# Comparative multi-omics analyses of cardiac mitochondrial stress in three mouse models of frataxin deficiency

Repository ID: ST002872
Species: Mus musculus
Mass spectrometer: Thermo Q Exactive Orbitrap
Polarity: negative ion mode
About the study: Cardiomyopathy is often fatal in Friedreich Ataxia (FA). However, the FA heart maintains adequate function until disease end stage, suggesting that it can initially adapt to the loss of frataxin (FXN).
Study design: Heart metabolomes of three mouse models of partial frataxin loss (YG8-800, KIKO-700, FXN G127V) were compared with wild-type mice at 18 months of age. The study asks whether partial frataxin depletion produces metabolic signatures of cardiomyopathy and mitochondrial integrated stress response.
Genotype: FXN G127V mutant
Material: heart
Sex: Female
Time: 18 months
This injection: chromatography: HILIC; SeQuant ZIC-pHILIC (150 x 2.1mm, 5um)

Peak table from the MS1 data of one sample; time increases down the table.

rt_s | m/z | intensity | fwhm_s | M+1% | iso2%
545 | 176.981 | 7.6e4 | 42 | - | -
545 | 168.836 | 5.5e4 | 11 | - | -
545 | 92.928 | 3.7e4 | 13 | - | -
545 | 343.037 | 3.6e4 | 11 | - | -
545 | 172.958 | 3.5e4 | 12 | - | -
545 | 463.012 | 2.9e4 | 43 | - | -
545 | 305.023 | 2.7e4 | 11 | - | -
545 | 165.040 | 2.3e4 | 15 | - | -
545 | 123.028 | 2.1e4 | 44 | - | -
545 | 338.998 | 1.8e4 | 10 | - | -
545 | 165.055 | 1.7e4 | 9 | - | -
545 | 160.040 | 1.6e4 | 12 | - | -
545 | 144.981 | 1.6e4 | 6 | - | -
546 | 170.833 | 9.0e4 | 11 | - | -
546 | 93.046 | 5.1e4 | 16 | - | -
546 | 138.023 | 3.5e4 | 16 | - | -
546 | 106.981 | 3.4e4 | 15 | - | -
546 | 208.934 | 2.4e4 | 11 | - | -
546 | 121.944 | 2.4e4 | 40 | - | -
546 | 146.063 | 2.4e4 | 26 | - | -
546 | 294.047 | 2.3e4 | 10 | - | -
546 | 157.025 | 2.3e4 | 77 | - | -
546 | 154.993 | 1.8e4 | 23 | - | -
547 | 192.958 | 1.3e5 | 50 | - | -
547 | 89.046 | 7.9e4 | 12 | - | -
547 | 119.947 | 6.8e4 | 43 | - | -
547 | 118.969 | 5.5e4 | 17 | - | -
547 | 132.982 | 5.1e4 | 23 | - | -
547 | 172.830 | 4.8e4 | 12 | - | -
547 | 194.955 | 4.4e4 | 51 | - | -
547 | 285.026 | 2.7e4 | 12 | - | -
547 | 79.957 | 2.6e4 | 15 | - | -
547 | 175.072 | 2.4e4 | 15 | - | -
547 | 181.009 | 2.1e4 | 13 | - | -
548 | 125.991 | 5.2e4 | 16 | - | -
548 | 206.994 | 4.3e4 | 16 | - | -
548 | 256.996 | 3.4e4 | 22 | - | -
548 | 94.981 | 3.0e4 | 28 | - | -
548 | 263.035 | 2.1e4 | 11 | - | -
550 | 317.018 | 9.9e4 | 16 | - | -
550 | 180.096 | 5.6e4 | 13 | - | -
550 | 225.077 | 5.2e4 | 11 | - | -
550 | 135.031 | 4.1e4 | 41 | - | -
550 | 100.961 | 3.8e4 | 72 | - | -
550 | 123.045 | 2.6e4 | 122 | - | -
550 | 175.025 | 2.3e4 | 70 | - | -
550 | 181.025 | 2.3e4 | 54 | - | -
550 | 137.010 | 2.1e4 | 39 | - | -
551 | 157.062 | 4.9e4 | 17 | - | -
551 | 129.970 | 2.3e4 | 78 | - | -
551 | 201.088 | 2.2e4 | 10 | - | -
551 | 124.955 | 2.1e4 | 11 | - | -
551 | 184.947 | 2.0e4 | 6 | - | -
551 | 206.982 | 1.5e4 | 10 | - | -
552 | 168.078 | 1.5e5 | 14 | - | -
552 | 209.969 | 7.7e4 | 17 | - | -
552 | 147.066 | 5.9e4 | 17 | - | -
552 | 178.978 | 3.4e4 | 40 | - | -
552 | 96.987 | 2.5e4 | 66 | - | -
552 | 292.031 | 2.1e4 | 30 | - | -
552 | 169.025 | 1.9e4 | 48 | - | -
552 | 172.025 | 1.9e4 | 9 | - | -
552 | 228.099 | 1.8e4 | 6 | - | -
552 | 128.040 | 1.7e4 | 18 | - | -
552 | 112.012 | 1.7e4 | 33 | - | -
552 | 125.044 | 1.5e4 | 7 | - | -
553 | 156.005 | 1.3e5 | 130 | - | -
553 | 279.072 | 7.6e4 | 17 | - | -
553 | 182.950 | 4.7e4 | 15 | - | -
554 | 125.900 | 2.4e4 | 20 | - | -
554 | 258.984 | 2.3e4 | 43 | - | -
554 | 175.051 | 1.9e4 | 34 | - | -
554 | 272.972 | 1.5e4 | 9 | - | -
554 | 72.009 | 1.5e4 | 30 | - | -
556 | 199.097 | 1.3e5 | 14 | - | -
556 | 157.029 | 3.8e4 | 9 | - | -
556 | 282.980 | 3.5e4 | 16 | - | -
557 | 89.027 | 1.3e5 | 25 | - | -
557 | 173.093 | 1.2e5 | 13 | - | -
557 | 195.010 | 6.4e4 | 16 | - | -
557 | 397.029 | 6.3e4 | 21 | - | -
557 | 283.035 | 5.5e4 | 11 | - | -
557 | 220.039 | 4.3e4 | 13 | - | -
557 | 108.997 | 3.3e4 | 15 | - | -
557 | 164.994 | 2.6e4 | 61 | - | -
557 | 243.062 | 1.5e4 | 9 | - | -
558 | 321.043 | 8.1e4 | 24 | - | -
558 | 145.062 | 4.8e4 | 31 | - | -
558 | 381.051 | 4.5e4 | 23 | - | -
558 | 413.049 | 4.4e4 | 15 | - | -
558 | 495.051 | 3.0e4 | 13 | - | -
558 | 479.032 | 2.4e4 | 21 | - | -
558 | 305.017 | 2.4e4 | 9 | - | -
558 | 121.041 | 2.2e4 | 42 | - | -
558 | 115.021 | 1.6e4 | 22 | - | -
559 | 220.032 | 1.0e5 | 23 | - | -
559 | 97.004 | 8.9e4 | 21 | - | -
559 | 158.034 | 8.4e4 | 19 | - | -
559 | 202.083 | 3.4e4 | 16 | - | -
559 | 318.932 | 2.0e4 | 17 | - | -
559 | 138.028 | 1.7e4 | 16 | - | -
559 | 577.054 | 1.6e4 | 9 | - | -
561 | 149.045 | 1.6e5 | 16 | - | -
561 | 299.048 | 5.5e4 | 20 | - | -
561 | 140.010 | 5.2e4 | 21 | - | -
561 | 315.081 | 3.9e4 | 15 | - | -
561 | 157.043 | 3.9e4 | 18 | - | -
561 | 417.571 | 3.5e4 | 27 | - | -
561 | 307.070 | 3.2e4 | 9 | - | -
561 | 171.041 | 2.8e4 | 67 | - | -
562 | 192.088 | 1.7e5 | 13 | - | -
562 | 337.063 | 1.1e5 | 15 | - | -
562 | 171.066 | 1.0e5 | 20 | - | -
562 | 315.026 | 7.7e4 | 21 | - | -
562 | 103.043 | 6.2e4 | 26 | - | -
562 | 190.072 | 4.4e4 | 14 | - | -
562 | 157.030 | 3.7e4 | 16 | - | -
562 | 157.031 | 2.8e4 | 11 | - | -
562 | 372.984 | 2.2e4 | 13 | - | -
562 | 149.010 | 2.0e4 | 70 | - | -
562 | 111.028 | 1.6e4 | 13 | - | -
562 | 163.999 | 1.5e4 | 15 | - | -
563 | 214.995 | 1.0e5 | 23 | - | -
563 | 136.015 | 1.9e4 | 39 | - | -
563 | 181.037 | 1.9e4 | 11 | - | -
563 | 200.056 | 1.6e4 | 8 | - | -
563 | 85.004 | 1.6e4 | 18 | - | -
565 | 249.007 | 8.3e4 | 18 | - | -
565 | 159.041 | 5.3e4 | 24 | - | -
565 | 242.014 | 5.2e4 | 22 | - | -
565 | 419.065 | 4.3e4 | 15 | - | -
565 | 245.043 | 2.7e4 | 24 | - | -
565 | 296.998 | 2.7e4 | 19 | - | -
565 | 316.116 | 2.1e4 | 8 | - | -
565 | 127.076 | 2.0e4 | 46 | - | -
565 | 240.043 | 1.9e4 | 16 | - | -
565 | 395.021 | 1.9e4 | 13 | - | -
565 | 121.004 | 1.8e4 | 38 | - | -
565 | 463.054 | 1.5e4 | 13 | - | -
565 | 234.135 | 1.5e4 | 11 | - | -
566 | 241.093 | 4.0e4 | 17 | - | -
566 | 420.144 | 2.0e4 | 22 | - | -
567 | 150.001 | 4.5e4 | 25 | - | -
567 | 168.033 | 2.3e4 | 12 | - | -
567 | 149.035 | 2.1e4 | 42 | - | -
567 | 128.040 | 2.0e4 | 18 | - | -
567 | 177.047 | 1.9e4 | 14 | - | -
567 | 439.584 | 1.7e4 | 17 | - | -
568 | 106.041 | 1.6e4 | 18 | - | -
568 | 144.981 | 1.4e4 | 10 | - | -
570 | 177.034 | 2.3e4 | 24 | - | -
570 | 128.030 | 2.0e4 | 37 | - | -
570 | 125.001 | 1.7e4 | 24 | - | -
570 | 165.055 | 1.5e4 | 33 | - | -
571 | 175.072 | 9.0e4 | 13 | - | -
571 | 256.996 | 2.3e4 | 13 | - | -
571 | 103.045 | 2.1e4 | 27 | - | -
571 | 181.009 | 1.9e4 | 14 | - | -
571 | 216.088 | 1.8e4 | 13 | - | -
571 | 211.036 | 1.8e4 | 34 | - | -
572 | 196.028 | 1.6e5 | 15 | - | -
572 | 274.962 | 3.3e4 | 46 | - | -
572 | 383.114 | 2.2e4 | 12 | - | -
572 | 125.900 | 2.2e4 | 12 | - | -
572 | 132.066 | 2.0e4 | 8 | - | -
572 | 243.062 | 1.9e4 | 10 | - | -
572 | 272.062 | 1.9e4 | 22 | - | -
574 | 330.060 | 2.1e4 | 19 | - | -
574 | 140.072 | 1.6e4 | 12 | - | -
575 | 164.039 | 4.5e4 | 12 | - | -
575 | 172.958 | 3.7e4 | 10 | - | -
575 | 208.934 | 2.2e4 | 21 | - | -
575 | 163.051 | 2.0e4 | 42 | - | -
575 | 92.928 | 1.6e4 | 15 | - | -
576 | 99.006 | 7.6e4 | 58 | - | -
576 | 150.001 | 5.0e4 | 12 | - | -
576 | 109.006 | 4.4e4 | 4 | - | -
576 | 197.082 | 4.0e4 | 13 | - | -
576 | 194.906 | 2.7e4 | 22 | - | -
576 | 357.078 | 2.4e4 | 18 | - | -
576 | 235.953 | 2.1e4 | 13 | - | -
576 | 171.077 | 1.5e4 | 10 | - | -
577 | 134.895 | 1.1e5 | 24 | - | -
577 | 125.900 | 3.2e4 | 6 | - | -
577 | 136.891 | 3.0e4 | 24 | - | -
577 | 115.022 | 1.5e4 | 13 | - | -
579 | 103.044 | 5.4e4 | 41 | - | -
579 | 109.008 | 2.3e4 | 18 | - | -
579 | 204.000 | 1.9e4 | 24 | - | -
579 | 288.145 | 1.8e4 | 6 | - | -
579 | 170.833 | 1.5e4 | 9 | - | -
580 | 302.073 | 4.0e4 | 14 | - | -
580 | 305.023 | 2.8e4 | 12 | - | -
580 | 806.130 | 2.6e4 | 9 | - | -
580 | 119.025 | 2.1e4 | 34 | - | -
580 | 177.048 | 2.1e4 | 15 | - | -
580 | 128.040 | 2.0e4 | 15 | - | -
580 | 188.035 | 1.7e4 | 32 | - | -
580 | 137.967 | 1.6e4 | 24 | - | -
581 | 275.054 | 4.5e4 | 17 | - | -
581 | 391.571 | 2.9e4 | 11 | - | -
581 | 178.973 | 1.7e4 | 12 | - | -
583 | 112.988 | 3.4e4 | 22 | - | -
583 | 284.267 | 1.8e4 | 24 | - | -
583 | 160.040 | 1.8e4 | 15 | - | -
583 | 240.081 | 1.7e4 | 9 | - | -
584 | 177.032 | 2.7e4 | 127 | - | -
584 | 241.217 | 1.9e4 | 35 | - | -
585 | 294.069 | 5.0e4 | 10 | - | -
585 | 228.051 | 2.4e4 | 10 | - | -
585 | 152.002 | 2.0e4 | 10 | - | -
585 | 119.031 | 2.0e4 | 10 | - | -
585 | 158.126 | 1.4e4 | 22 | - | -
586 | 188.021 | 1.4e5 | 9 | - | -
586 | 215.039 | 1.3e5 | 6 | - | -
586 | 190.018 | 4.5e4 | 5 | - | -
586 | 454.240 | 3.1e4 | 6 | - | -
586 | 191.010 | 1.9e4 | 32 | - | -
586 | 191.035 | 1.8e4 | 44 | - | -
588 | 274.177 | 9.2e4 | 11 | - | -
588 | 436.165 | 5.4e4 | 6 | - | -
588 | 163.061 | 4.6e4 | 20 | - | -
588 | 192.051 | 4.5e4 | 12 | - | -
588 | 348.087 | 3.4e4 | 10 | - | -
588 | 368.108 | 3.0e4 | 10 | - | -
588 | 234.062 | 2.2e4 | 24 | - | -
588 | 162.077 | 2.0e4 | 82 | - | -
588 | 127.999 | 1.7e4 | 20 | - | -
588 | 185.057 | 1.5e4 | 6 | - | -
589 | 211.039 | 8.0e4 | 12 | - | -
589 | 310.115 | 7.9e4 | 11 | - | -
589 | 430.147 | 6.6e4 | 25 | - | -
589 | 676.321 | 3.7e4 | 17 | - | -
589 | 419.178 | 2.5e4 | 7 | - | -
589 | 780.372 | 2.4e4 | 11 | - | -
589 | 202.072 | 2.1e4 | 48 | - | -
589 | 692.285 | 1.9e4 | 16 | - | -
589 | 181.025 | 1.7e4 | 12 | - | -
590 | 187.097 | 1.4e5 | 17 | - | -
590 | 115.015 | 4.8e4 | 74 | - | -
590 | 211.083 | 3.8e4 | 7 | - | -
590 | 308.116 | 2.8e4 | 9 | - | -
590 | 119.039 | 2.6e4 | 18 | - | -
590 | 173.118 | 1.8e4 | 24 | - | -
590 | 243.062 | 1.5e4 | 10 | - | -
591 | 124.004 | 1.5e5 | 56 | - | -
591 | 88.036 | 7.2e4 | 13 | - | -
591 | 414.170 | 4.9e4 | 24 | - | -
591 | 162.041 | 4.6e4 | 23 | - | -
591 | 180.041 | 3.8e4 | 35 | - | -
591 | 176.046 | 3.1e4 | 16 | - | -
591 | 194.046 | 2.9e4 | 31 | - | -
591 | 182.009 | 2.6e4 | 72 | - | -
591 | 299.098 | 2.6e4 | 9 | - | -
591 | 285.083 | 2.2e4 | 9 | - | -
591 | 172.098 | 2.1e4 | 93 | - | -
591 | 269.088 | 1.9e4 | 10 | - | -
592 | 272.074 | 6.5e4 | 25 | - | -
592 | 166.018 | 6.1e4 | 46 | - | -
592 | 302.101 | 5.6e4 | 13 | - | -
592 | 281.092 | 5.4e4 | 10 | - | -
592 | 148.015 | 3.3e4 | 75 | - | -
592 | 169.025 | 2.2e4 | 26 | - | -
592 | 561.216 | 1.9e4 | 8 | - | -
592 | 163.999 | 1.8e4 | 20 | - | -
594 | 103.004 | 9.3e4 | 27 | - | -
594 | 292.072 | 7.6e4 | 13 | - | -
594 | 649.303 | 6.5e4 | 14 | - | -
594 | 88.035 | 5.1e4 | 10 | - | -
594 | 187.061 | 3.9e4 | 14 | - | -
594 | 88.012 | 3.0e4 | 43 | - | -
594 | 911.441 | 2.7e4 | 10 | - | -
595 | 130.069 | 1.5e5 | 14 | - | -
595 | 302.055 | 1.5e5 | 12 | - | -
595 | 288.051 | 1.2e5 | 28 | - | -
595 | 189.088 | 1.0e5 | 12 | - | -
595 | 122.976 | 9.2e4 | 63 | - | -
595 | 209.066 | 5.1e4 | 8 | - | -
595 | 189.040 | 4.8e4 | 12 | - | -
595 | 238.050 | 3.5e4 | 10 | - | -
595 | 169.098 | 3.1e4 | 19 | - | -
595 | 304.079 | 2.8e4 | 13 | - | -
595 | 139.023 | 2.6e4 | 83 | - | -
596 | 137.986 | 1.4e5 | 31 | - | -
596 | 586.095 | 1.3e5 | 12 | 19 | -
596 | 916.477 | 1.1e5 | 17 | - | -
596 | 112.047 | 8.5e4 | 6 | - | -
596 | 299.105 | 6.2e4 | 17 | - | -
596 | 300.039 | 5.5e4 | 34 | - | -
596 | 254.034 | 5.3e4 | 17 | - | -
596 | 343.122 | 4.5e4 | 23 | - | -
596 | 559.246 | 4.4e4 | 23 | - | -
596 | 265.104 | 3.9e4 | 10 | - | -
596 | 220.094 | 3.5e4 | 8 | - | -
596 | 518.234 | 3.4e4 | 8 | - | -
596 | 150.042 | 2.8e4 | 48 | - | -
597 | 206.030 | 1.5e5 | 18 | - | -
597 | 159.066 | 1.0e5 | 112 | - | -
597 | 262.128 | 8.2e4 | 12 | - | -
597 | 228.064 | 7.9e4 | 12 | - | -
597 | 190.072 | 6.6e4 | 11 | - | -
597 | 311.109 | 4.8e4 | 14 | - | -
597 | 161.056 | 4.5e4 | 10 | - | -
597 | 134.025 | 4.4e4 | 104 | - | -
597 | 299.087 | 3.3e4 | 7 | - | -
597 | 245.114 | 3.1e4 | 6 | - | -
597 | 200.023 | 2.8e4 | 8 | - | -
597 | 220.082 | 2.5e4 | 12 | - | -
597 | 158.939 | 2.5e4 | 8 | - | -
597 | 168.066 | 2.3e4 | 66 | - | -
597 | 138.028 | 1.9e4 | 26 | - | -
597 | 115.022 | 1.9e4 | 13 | - | -
597 | 154.999 | 1.8e4 | 8 | - | -
598 | 690.315 | 5.8e4 | 25 | - | -
598 | 692.313 | 2.6e4 | 14 | - | -
598 | 122.072 | 2.6e4 | 12 | - | -
598 | 157.033 | 1.5e4 | 8 | - | -
600 | 130.100 | 1.5e5 | 14 | - | -
600 | 145.062 | 1.3e5 | 14 | - | -
600 | 88.062 | 1.2e5 | 17 | - | -
600 | 359.099 | 7.9e4 | 27 | - | -
600 | 97.028 | 5.9e4 | 18 | - | -
600 | 138.031 | 5.3e4 | 93 | - | -
600 | 917.479 | 4.4e4 | 13 | - | -
600 | 88.049 | 4.1e4 | 8 | - | -
600 | 290.088 | 3.9e4 | 8 | - | -
600 | 118.046 | 3.7e4 | 11 | - | -
600 | 196.025 | 3.3e4 | 10 | - | -
600 | 87.927 | 3.0e4 | 14 | - | -
600 | 116.043 | 2.4e4 | 56 | - | -
600 | 256.236 | 2.3e4 | 61 | - | -
601 | 130.055 | 1.5e5 | 17 | - | -
601 | 130.070 | 8.8e4 | 18 | - | -
601 | 88.045 | 6.4e4 | 18 | - | -
601 | 184.061 | 4.2e4 | 28 | - | -
601 | 148.040 | 3.7e4 | 22 | - | -
601 | 394.205 | 3.2e4 | 8 | - | -
601 | 181.025 | 2.4e4 | 8 | - | -
602 | 89.037 | 1.3e5 | 17 | - | -
602 | 154.055 | 7.4e4 | 8 | - | -
602 | 154.087 | 5.5e4 | 128 | - | -
602 | 94.990 | 5.3e4 | 165 | - | -
602 | 111.028 | 2.3e4 | 7 | - | -
603 | 359.150 | 1.4e5 | 16 | - | -
603 | 88.019 | 1.1e5 | 14 | - | -
603 | 89.027 | 8.3e4 | 13 | - | -
603 | 174.040 | 7.1e4 | 22 | - | -
603 | 124.999 | 6.8e4 | 50 | - | -
603 | 161.009 | 4.6e4 | 35 | - | -
603 | 380.189 | 4.1e4 | 7 | - | -
603 | 89.007 | 3.9e4 | 30 | - | -
603 | 158.057 | 3.2e4 | 23 | - | -
603 | 112.065 | 3.1e4 | 17 | - | -
603 | 96.987 | 2.7e4 | 23 | - | -
603 | 202.072 | 2.4e4 | 24 | - | -
603 | 691.317 | 2.1e4 | 13 | - | -
604 | 72.009 | 1.6e5 | 14 | - | -
604 | 249.120 | 9.7e4 | 8 | - | -
604 | 154.067 | 7.0e4 | 16 | - | -
604 | 310.078 | 5.6e4 | 17 | - | -
604 | 88.046 | 4.0e4 | 19 | - | -
604 | 490.220 | 4.0e4 | 16 | - | -
604 | 113.989 | 2.9e4 | 112 | - | -
604 | 144.038 | 2.8e4 | 26 | - | -
606 | 169.007 | 1.0e5 | 16 | - | -
606 | 110.072 | 6.0e4 | 11 | - | -
606 | 292.067 | 5.0e4 | 11 | - | -
606 | 83.025 | 4.7e4 | 133 | - | -
606 | 159.041 | 3.7e4 | 14 | - | -
606 | 239.140 | 3.1e4 | 16 | - | -
606 | 157.062 | 2.4e4 | 18 | - | -
606 | 121.041 | 2.2e4 | 16 | - | -
607 | 98.007 | 8.8e4 | 17 | - | -
607 | 86.025 | 5.4e4 | 52 | - | -
607 | 328.078 | 4.5e4 | 11 | - | -
607 | 176.056 | 4.1e4 | 17 | - | -
607 | 136.051 | 3.9e4 | 14 | - | -
607 | 119.048 | 3.8e4 | 12 | - | -
607 | 103.036 | 3.8e4 | 16 | - | -
607 | 264.057 | 3.7e4 | 17 | - | -
607 | 545.252 | 3.5e4 | 11 | - | -
607 | 416.200 | 3.1e4 | 11 | - | -
607 | 259.057 | 3.1e4 | 12 | - | -
607 | 678.339 | 3.0e4 | 8 | - | -
607 | 118.057 | 2.9e4 | 8 | - | -
607 | 169.050 | 2.7e4 | 140 | - | -
607 | 243.062 | 2.3e4 | 19 | - | -
608 | 112.048 | 1.7e5 | 12 | - | -
608 | 155.059 | 1.7e5 | 16 | - | -
608 | 299.117 | 1.0e5 | 14 | - | -
608 | 88.044 | 9.6e4 | 19 | - | -
608 | 366.108 | 7.9e4 | 12 | - | -
608 | 143.108 | 6.7e4 | 126 | - | -
608 | 118.047 | 6.2e4 | 12 | - | -
608 | 315.093 | 5.8e4 | 13 | - | -
608 | 306.100 | 4.8e4 | 8 | - | -
608 | 96.020 | 4.7e4 | 43 | - | -
608 | 217.057 | 4.6e4 | 12 | - | -
608 | 285.131 | 3.8e4 | 13 | - | -
608 | 177.030 | 3.6e4 | 111 | - | -
